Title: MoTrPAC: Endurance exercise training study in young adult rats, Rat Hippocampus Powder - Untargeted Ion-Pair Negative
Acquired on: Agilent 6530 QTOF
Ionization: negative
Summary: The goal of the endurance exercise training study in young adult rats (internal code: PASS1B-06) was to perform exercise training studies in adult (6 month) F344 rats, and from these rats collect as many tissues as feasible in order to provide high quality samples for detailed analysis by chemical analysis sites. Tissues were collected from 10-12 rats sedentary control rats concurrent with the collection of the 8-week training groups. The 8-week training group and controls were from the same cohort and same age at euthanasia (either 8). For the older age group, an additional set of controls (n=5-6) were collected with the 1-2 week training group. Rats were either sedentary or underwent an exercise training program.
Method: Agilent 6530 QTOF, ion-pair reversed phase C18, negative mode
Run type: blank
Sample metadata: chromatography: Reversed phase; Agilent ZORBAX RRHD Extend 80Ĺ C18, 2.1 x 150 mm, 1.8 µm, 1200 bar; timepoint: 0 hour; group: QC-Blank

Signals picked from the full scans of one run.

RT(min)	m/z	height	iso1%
15.57	884.744	7.2e2	-
15.57	796.257	7.0e2	-
15.57	467.284	6.9e2	-
15.59	898.170	1.6e3	-
15.59	538.352	1.3e3	-
15.59	524.299	1.2e3	-
15.59	1082.717	1.1e3	-
15.59	1004.001	1.0e3	-
15.59	341.317	8.0e2	-
15.59	328.196	6.2e2	-
15.61	464.289	1.3e3	-
15.61	568.359	9.8e2	-
15.61	539.353	7.4e2	-
15.62	651.075	1.0e3	-
15.62	806.613	8.6e2	-
15.62	609.352	6.8e2	-
15.62	465.297	6.7e2	-
15.64	141.017	1.1e3	-
15.64	919.022	1.0e3	-
15.64	508.327	9.8e2	-
15.64	569.360	8.5e2	-
15.64	791.583	7.7e2	-
15.64	741.039	7.6e2	-
15.64	1054.699	6.6e2	-
15.66	571.338	2.0e3	-
15.66	446.213	1.5e3	-
15.66	443.239	1.1e3	-
15.66	1005.006	1.1e3	-
15.66	783.087	8.8e2	-
15.66	572.332	8.2e2	-
15.66	520.310	7.8e2	-
15.66	581.457	7.3e2	-
15.66	789.612	7.0e2	-
15.66	241.216	6.9e2	-
15.66	313.171	6.4e2	-
15.66	613.392	6.4e2	-
15.67	981.955	1.1e3	-
15.69	112.986	1.6e3	-
15.69	402.299	1.3e3	-
15.69	806.619	9.8e2	-
15.69	542.322	9.5e2	-
15.69	812.001	8.1e2	-
15.69	706.550	6.7e2	-
15.69	807.020	6.6e2	-
15.71	618.300	8.6e2	-
15.71	743.813	8.1e2	-
15.71	352.245	8.0e2	-
15.71	528.217	6.9e2	-
15.71	495.329	6.4e2	-
15.72	552.374	6.5e2	-
15.76	954.254	1.3e3	-
15.76	799.761	6.4e2	-
15.76	1108.979	6.4e2	-
15.76	1167.190	6.3e2	-
15.77	798.274	8.9e2	-
15.77	821.563	6.8e2	-
15.77	255.232	6.3e2	-
15.79	495.300	1.5e3	-
15.79	968.228	7.7e2	-
15.79	552.086	7.3e2	-
15.81	494.330	1.5e3	-
15.81	540.367	1.2e3	-
15.81	548.343	1.0e3	-
15.81	883.744	7.5e2	-
15.81	392.976	6.8e2	-
15.81	713.295	6.6e2	-
15.81	576.377	6.2e2	-
15.82	990.990	1.1e3	-
15.82	670.331	9.2e2	-
15.82	969.722	8.3e2	-
15.84	1039.022	1.1e3	-
15.84	468.288	9.3e2	-
15.86	636.010	7.5e2	-
15.86	727.025	6.9e2	-
15.87	594.482	9.7e2	-
15.87	887.577	9.7e2	-
15.87	900.592	7.3e2	-
15.89	569.358	1.7e3	-
15.89	828.790	1.3e3	-
15.89	1080.948	1.2e3	-
15.89	736.056	1.2e3	-
15.89	657.475	9.9e2	-
15.89	495.140	9.4e2	-
15.89	561.360	8.0e2	-
15.89	566.381	6.9e2	-
15.91	1039.231	1.5e3	-
15.91	821.035	1.2e3	-
15.91	913.768	1.1e3	-
15.91	598.970	8.7e2	-
15.91	954.044	8.4e2	-
15.91	729.643	6.8e2	-
15.91	733.621	6.2e2	-
15.91	382.128	6.1e2	-
15.92	910.995	1.5e3	-
15.92	1165.926	1.1e3	-
15.92	1151.911	1.0e3	-
15.94	827.784	1.1e3	-
15.94	834.042	8.8e2	-
15.96	656.474	1.4e3	-
15.96	749.068	6.3e2	-
